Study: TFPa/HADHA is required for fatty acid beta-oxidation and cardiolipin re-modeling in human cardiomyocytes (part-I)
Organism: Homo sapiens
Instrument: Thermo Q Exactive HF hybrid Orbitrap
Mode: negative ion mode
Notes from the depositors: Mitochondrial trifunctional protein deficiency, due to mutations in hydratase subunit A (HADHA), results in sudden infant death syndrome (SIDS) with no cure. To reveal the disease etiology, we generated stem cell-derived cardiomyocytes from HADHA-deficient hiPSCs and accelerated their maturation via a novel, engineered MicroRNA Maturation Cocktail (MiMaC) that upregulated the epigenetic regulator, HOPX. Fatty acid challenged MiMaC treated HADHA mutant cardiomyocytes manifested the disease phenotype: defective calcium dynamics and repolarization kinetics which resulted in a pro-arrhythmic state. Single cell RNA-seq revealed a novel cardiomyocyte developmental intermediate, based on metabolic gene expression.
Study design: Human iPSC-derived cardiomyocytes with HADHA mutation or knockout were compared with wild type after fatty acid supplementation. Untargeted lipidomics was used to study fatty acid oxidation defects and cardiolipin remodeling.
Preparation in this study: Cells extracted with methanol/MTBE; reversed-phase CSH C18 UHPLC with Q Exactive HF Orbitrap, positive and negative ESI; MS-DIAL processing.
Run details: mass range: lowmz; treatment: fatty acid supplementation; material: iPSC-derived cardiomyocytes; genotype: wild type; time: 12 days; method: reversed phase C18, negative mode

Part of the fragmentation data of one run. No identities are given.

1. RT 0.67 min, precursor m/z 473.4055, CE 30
     Ion m/z       Height
     121.889          664
     182.989          572
     220.756          999
     457.076          616

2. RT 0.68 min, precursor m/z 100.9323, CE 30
     Ion m/z       Height
      71.036            8
      72.991            7
      79.874            6
     100.932          999

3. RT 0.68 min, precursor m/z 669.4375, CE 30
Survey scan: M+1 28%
     Ion m/z       Height
     217.802           13
     217.823           16
     255.233          999
     447.135           77

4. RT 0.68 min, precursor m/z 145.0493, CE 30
     Ion m/z       Height
     118.788          723
     122.652          687
     145.051          999

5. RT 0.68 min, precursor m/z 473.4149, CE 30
     Ion m/z       Height
     137.861          721
     220.745          999
     220.767          932
     245.778          632
     263.759          813
     403.453          759
     442.134          772
     459.846          801

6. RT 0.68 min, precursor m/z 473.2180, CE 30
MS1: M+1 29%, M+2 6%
     Ion m/z       Height
     215.950          651
     218.010          889
     218.030          999
     310.307          732
     402.355          819
     460.186          704

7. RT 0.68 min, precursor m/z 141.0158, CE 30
     Ion m/z       Height
      85.943          609
     141.019          999

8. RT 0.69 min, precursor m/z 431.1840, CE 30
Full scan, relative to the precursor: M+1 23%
     Ion m/z       Height
     178.910           72
     304.236           71
     311.169          285
     312.175          277
     355.169          634
     385.180          413
     431.188          999

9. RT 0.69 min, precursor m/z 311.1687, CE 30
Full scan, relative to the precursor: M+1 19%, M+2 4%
     Ion m/z       Height
     183.011           35
     311.169          999

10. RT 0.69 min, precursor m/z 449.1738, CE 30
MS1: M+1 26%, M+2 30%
     Ion m/z       Height
     212.762          825
     218.154          822
     245.101          999
     304.235          943
     347.133          873
     396.897          906

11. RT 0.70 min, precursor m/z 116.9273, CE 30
     Ion m/z       Height
      73.028            5
      90.009            7
      99.925          213
     116.927          999

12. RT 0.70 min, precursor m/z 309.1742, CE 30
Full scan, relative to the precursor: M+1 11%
     Ion m/z       Height
      79.956            8
      96.959          165
     157.087            5
     215.866           20
     309.174          999

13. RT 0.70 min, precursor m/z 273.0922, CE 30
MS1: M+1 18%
     Ion m/z       Height
      93.033          935
     273.092          999

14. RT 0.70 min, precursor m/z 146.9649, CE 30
     Ion m/z       Height
     147.055          999

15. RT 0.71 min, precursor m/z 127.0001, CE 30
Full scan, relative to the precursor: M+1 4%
     Ion m/z       Height
      97.727          999
     125.102          875

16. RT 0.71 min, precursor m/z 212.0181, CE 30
     Ion m/z       Height
      92.049          321
     134.027           63
     136.043          203
     141.000          293
     146.097          473
     148.112          999
     156.012          225

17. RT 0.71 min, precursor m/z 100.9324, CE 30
     Ion m/z       Height
      99.925          792
     100.932          999

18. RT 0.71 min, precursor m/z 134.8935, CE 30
     Ion m/z       Height
      99.925           15
     131.680           10
     134.894          999

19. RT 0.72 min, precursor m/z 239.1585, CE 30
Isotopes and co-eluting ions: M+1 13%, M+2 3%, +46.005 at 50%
     Ion m/z       Height
     116.971           10
     117.890            6
     199.028            7
     239.159          999

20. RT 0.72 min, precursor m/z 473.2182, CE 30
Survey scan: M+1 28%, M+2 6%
     Ion m/z       Height
      75.088          649
      85.028          940
     133.065          999
     210.039          506
     210.939          624
     413.197          875

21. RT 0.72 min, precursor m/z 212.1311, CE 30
     Ion m/z       Height
      92.049          266
     136.043          216
     141.000          284
     146.097          417
     148.112          999
     156.011          191
     212.135           75

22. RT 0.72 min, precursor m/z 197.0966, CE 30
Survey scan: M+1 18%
     Ion m/z       Height
     161.884            6
     178.890            9
     182.073          218
     197.097          999

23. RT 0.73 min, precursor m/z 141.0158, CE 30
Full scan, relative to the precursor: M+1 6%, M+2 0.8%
     Ion m/z       Height
      77.191          185
      89.345          208
     114.009          291
     141.020          999

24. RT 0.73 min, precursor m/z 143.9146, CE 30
     Ion m/z       Height
      74.005           22
      86.885           21
      99.925          999
     143.915          103

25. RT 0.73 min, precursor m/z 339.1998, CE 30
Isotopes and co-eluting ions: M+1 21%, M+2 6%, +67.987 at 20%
     Ion m/z       Height
     183.011           30
     339.200          999

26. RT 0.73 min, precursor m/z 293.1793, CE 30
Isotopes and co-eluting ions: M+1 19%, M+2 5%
     Ion m/z       Height
      96.959          232
     220.146            7
     221.155           34
     236.105           47
     293.179          999

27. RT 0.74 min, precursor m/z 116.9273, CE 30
     Ion m/z       Height
      90.008            6
      99.925          222
     116.927          999

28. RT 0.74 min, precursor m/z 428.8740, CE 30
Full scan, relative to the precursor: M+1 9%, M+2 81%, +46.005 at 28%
     Ion m/z       Height
      88.862          812
     231.104          674
     256.797          777
     264.926          925
     289.954          787
     332.283          869
     388.433          809
     390.847          999
     426.421          855

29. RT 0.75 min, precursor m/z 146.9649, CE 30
     Ion m/z       Height
      74.384          919
      84.390          937
      88.305          955
      99.188          905
     119.245          999
     119.650          915
     123.287          938

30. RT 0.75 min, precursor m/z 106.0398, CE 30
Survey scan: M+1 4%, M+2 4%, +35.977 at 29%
     Ion m/z       Height
      78.747           28
      95.370           26
     106.040          999
